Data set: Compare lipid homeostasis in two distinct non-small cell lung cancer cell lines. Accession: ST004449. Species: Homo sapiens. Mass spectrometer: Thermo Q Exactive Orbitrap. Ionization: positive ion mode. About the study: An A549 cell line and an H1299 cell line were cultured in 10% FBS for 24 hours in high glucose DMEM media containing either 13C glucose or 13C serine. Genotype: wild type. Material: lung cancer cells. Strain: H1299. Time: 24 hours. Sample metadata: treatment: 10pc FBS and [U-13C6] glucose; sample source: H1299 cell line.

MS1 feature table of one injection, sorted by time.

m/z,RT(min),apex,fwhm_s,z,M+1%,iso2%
613.5181,12.11,8.5e5,5,1,41,21
787.5311,12.11,3.6e5,16,1,55,-
876.5582,12.11,3.3e5,5,1,48,-
873.5481,12.11,3.2e5,5,1,42,-
893.5845,12.11,2.7e5,6,1,47,-
529.5643,12.12,2.8e5,5,1,42,-
1054.7096,12.12,2.6e5,5,-,-,-
1032.7276,12.12,5.5e5,5,-,-,-
774.5272,12.12,3.6e5,18,-,-,-
1046.6593,12.13,2.0e6,6,1,60,20
1064.7195,12.13,8.7e5,5,-,-,-
800.5879,12.13,7.7e5,7,-,-,-
786.5273,12.13,6.9e5,14,-,-,-
1041.7343,12.13,5.4e5,6,-,-,-
1015.7225,12.13,5.4e5,6,1,57,21
1058.6991,12.13,5.0e5,6,1,56,-
1072.7474,12.13,2.7e5,5,1,65,108
1036.7176,12.14,1.8e6,6,1,43,21
1050.7645,12.14,8.5e5,6,1,71,103
520.5080,12.14,7.5e5,6,1,45,-
1048.7577,12.14,7.0e5,5,1,94,-
1046.7509,12.14,5.5e5,6,1,78,-
538.5187,12.14,3.4e5,6,1,56,-
1056.7840,12.14,3.4e5,6,1,68,70
1018.7063,12.14,3.0e5,5,1,46,-
1035.7133,12.14,2.5e5,6,-,-,-
1006.6664,12.15,8.7e5,5,1,57,24
1054.7777,12.15,7.3e5,5,-,-,-
890.5741,12.15,6.8e5,7,1,58,35
809.5635,12.15,5.1e5,10,1,42,29
632.5507,12.15,5.0e5,6,-,-,-
1040.7307,12.15,2.5e5,6,-,-,-
907.6007,12.16,4.7e5,6,-,-,-
801.5915,12.16,4.5e5,6,-,-,-
728.5220,12.16,3.3e5,14,-,-,-
1065.7260,12.16,2.5e5,6,1,48,-
598.5887,12.17,2.0e6,7,-,-,-
806.5536,12.17,9.1e5,15,-,-,-
1030.6975,12.17,6.0e5,6,1,53,18
861.5981,12.17,2.7e5,6,1,85,-
819.5971,12.17,2.6e5,7,-,-,-
1055.7801,12.18,2.8e5,7,-,-,-
840.5583,12.19,2.4e6,7,1,51,37
600.5953,12.19,2.1e6,7,-,-,-
602.6021,12.19,2.0e6,7,1,58,-
601.5987,12.19,1.4e6,6,-,-,-
781.5471,12.19,1.3e6,17,-,-,-
854.6050,12.19,1.2e6,7,1,48,63
846.5783,12.19,9.5e5,6,-,-,-
606.6154,12.19,9.2e5,7,1,48,-
865.6112,12.19,8.3e5,7,1,78,-
698.5562,12.19,7.4e5,6,1,43,-
871.6315,12.19,6.7e5,7,1,68,59
858.6181,12.19,5.2e5,7,1,70,81
608.6221,12.19,4.8e5,7,-,-,-
845.5749,12.19,4.7e5,6,-,-,-
864.6382,12.19,3.6e5,7,1,57,67
737.5396,12.19,3.2e5,7,-,-,-
865.5495,12.19,3.0e5,7,1,77,89
585.5452,12.19,2.4e6,7,-,-,-
677.5586,12.19,2.3e6,6,1,40,13
584.5419,12.19,2.2e6,7,-,-,-
850.5921,12.19,1.8e6,7,1,73,102
837.5482,12.19,1.7e6,7,1,49,32
848.5851,12.19,1.6e6,7,1,75,-
599.5920,12.19,1.6e6,7,-,-,-
604.6088,12.19,1.5e6,7,1,53,-
857.5849,12.19,1.3e6,7,1,48,44
867.6181,12.19,1.1e6,7,1,67,89
874.5800,12.19,9.3e5,8,1,57,60
847.5818,12.19,8.5e5,6,-,-,-
854.5746,12.19,7.8e5,6,1,57,24
870.5669,12.19,7.2e5,8,-,-,-
863.6051,12.19,6.3e5,5,1,85,-
733.6187,12.19,5.5e5,6,1,31,37
844.5714,12.19,5.4e5,7,-,-,-
868.5601,12.19,4.9e5,7,1,86,-
686.5658,12.19,4.4e5,6,1,47,25
861.6285,12.19,4.4e5,5,-,-,-
857.6142,12.19,4.1e5,7,-,-,-
875.6448,12.19,3.6e5,6,1,63,78
680.5452,12.19,3.1e5,6,1,55,-
739.5465,12.19,3.0e5,7,-,-,-
735.5327,12.19,2.7e5,8,-,-,-
736.5359,12.19,2.7e5,6,-,-,-
862.5400,12.21,1.1e6,8,1,54,44
859.5301,12.21,8.2e5,7,1,52,-
872.5735,12.21,8.0e5,8,1,66,-
794.5540,12.21,5.3e5,7,1,48,30
658.5247,12.21,4.0e5,7,1,38,-
878.5936,12.21,3.1e5,8,1,60,79
871.5700,12.22,5.7e5,9,-,-,-
642.5440,12.22,4.1e5,6,1,43,53
788.5878,12.24,3.5e5,6,1,44,-
789.4699,12.25,3.4e5,5,2,84,-
669.2746,12.25,3.2e5,6,1,45,-
726.5035,12.25,2.8e5,10,-,-,-
611.5395,12.25,2.6e5,5,1,35,-
657.2344,12.26,1.3e6,6,1,38,7
672.2849,12.26,4.8e5,5,1,29,102
671.2812,12.26,4.2e5,6,-,-,-
680.3116,12.26,3.7e5,6,-,-,-
736.4905,12.26,3.1e5,6,-,-,-
682.3180,12.26,2.6e5,5,-,-,-
784.5092,12.26,1.4e6,9,1,45,-
790.2472,12.26,9.7e5,5,1,60,43
663.2544,12.26,5.7e5,6,1,20,-
1263.8304,12.26,5.2e5,6,1,71,35
789.6179,12.26,2.6e5,9,-,-,-
793.5397,12.26,2.6e5,7,-,-,-
960.5319,12.27,4.8e5,6,2,83,-
787.5177,12.27,4.1e5,7,1,48,-
666.2645,12.27,3.4e5,6,-,-,-
627.3614,12.27,2.8e5,7,1,49,-
768.5475,12.28,1.6e6,8,-,-,-
770.5542,12.29,2.3e6,8,-,-,-
701.5987,12.29,2.3e6,5,1,37,42
771.5576,12.29,2.2e6,8,-,-,-
695.5787,12.29,1.9e6,5,1,55,-
769.5508,12.29,1.4e6,8,-,-,-
779.5844,12.29,1.1e6,8,1,48,51
693.5728,12.29,9.9e5,5,1,58,-
783.5976,12.29,5.3e5,7,1,46,69
782.6127,12.29,4.9e5,5,1,65,49
767.5939,12.29,3.2e5,4,1,59,-
755.5542,12.30,4.1e5,4,-,-,-
780.6059,12.30,3.9e5,5,-,-,-
787.6112,12.30,3.8e5,7,1,59,-
781.6094,12.30,3.4e5,5,-,-,-
772.5788,12.31,4.6e5,5,1,46,49
777.5352,12.31,3.6e5,5,-,-,-
896.5821,12.31,2.8e5,6,-,-,-
615.5744,12.32,2.2e6,6,-,-,-
612.5643,12.32,1.7e6,6,-,-,-
594.4852,12.32,9.4e5,6,1,38,-
876.6077,12.32,8.6e5,7,1,63,95
864.5675,12.32,7.5e5,7,-,-,-
624.6045,12.32,6.4e5,6,1,65,-
875.6044,12.32,6.0e5,6,-,-,-
895.6410,12.32,5.8e5,7,-,-,-
855.5627,12.32,4.9e5,6,-,-,-
766.5592,12.32,3.9e5,6,-,-,-
784.6194,12.32,3.7e5,5,1,50,84
749.5324,12.32,3.4e5,5,1,50,-
738.6465,12.32,3.1e5,6,-,-,-
897.5867,12.32,2.6e5,6,-,-,-
622.5977,12.33,1.4e6,6,1,45,-
513.5367,12.33,9.6e5,5,1,30,-
692.5935,12.33,8.0e5,5,-,-,-
852.5531,12.33,6.9e5,6,1,61,26
880.6209,12.33,6.6e5,6,1,52,59
874.6011,12.33,6.3e5,6,-,-,-
886.6108,12.33,5.9e5,8,1,70,35
891.6277,12.33,5.4e5,7,1,63,99
628.6180,12.33,5.1e5,6,1,63,-
630.6251,12.33,4.5e5,5,1,65,74
898.5882,12.33,4.3e5,5,1,47,82
871.5906,12.33,3.9e5,5,-,-,-
627.6146,12.33,3.5e5,7,-,-,-
902.6034,12.33,3.1e5,5,1,41,32
894.5752,12.33,2.5e5,5,1,69,-
883.6008,12.33,2.4e6,6,-,-,-
605.5410,12.33,2.1e6,6,-,-,-
888.5552,12.33,1.7e6,5,1,38,-
715.5818,12.33,1.4e6,5,1,48,-
872.5940,12.33,5.5e5,6,1,81,-
889.6208,12.33,3.8e5,6,-,-,-
674.5829,12.33,3.5e5,6,-,-,-
880.5941,12.34,2.3e6,5,1,61,23
897.6221,12.34,1.5e6,5,-,-,-
863.5643,12.34,1.4e6,7,-,-,-
613.5677,12.34,1.4e6,6,-,-,-
902.5773,12.34,8.1e5,5,1,45,-
785.5612,12.34,6.1e5,8,-,-,-
885.5461,12.34,5.7e5,6,1,66,-
531.5473,12.34,5.4e5,6,1,38,-
626.6112,12.34,4.9e5,6,-,-,-
899.6538,12.34,2.7e5,8,-,-,-
886.6404,12.34,2.4e5,4,-,-,-
789.5743,12.35,1.3e6,6,1,58,85
814.6036,12.35,8.9e5,5,1,46,26
782.5512,12.35,7.2e5,16,-,-,-
865.5706,12.35,4.8e5,7,-,-,-
759.6348,12.36,1.1e6,5,1,39,35
788.5703,12.36,7.8e5,8,-,-,-
784.5576,12.36,4.9e5,8,-,-,-
856.5679,12.36,3.5e5,11,-,-,-
884.6054,12.37,2.2e6,7,1,66,-
778.5377,12.37,1.6e6,10,1,61,-
787.5678,12.37,9.5e5,8,-,-,-
898.6258,12.37,6.8e5,5,-,-,-
786.5644,12.37,6.8e5,9,-,-,-
890.6242,12.37,6.2e5,6,-,-,-
686.5555,12.37,2.7e5,6,-,-,-
896.6458,12.38,1.0e6,5,1,53,28
623.5352,12.38,5.7e5,10,1,45,-
914.5769,12.38,5.5e5,3,1,44,-
752.5198,12.38,3.6e5,13,1,53,-
904.6720,12.38,3.2e5,4,-,-,-
902.6656,12.38,2.9e5,6,1,75,-
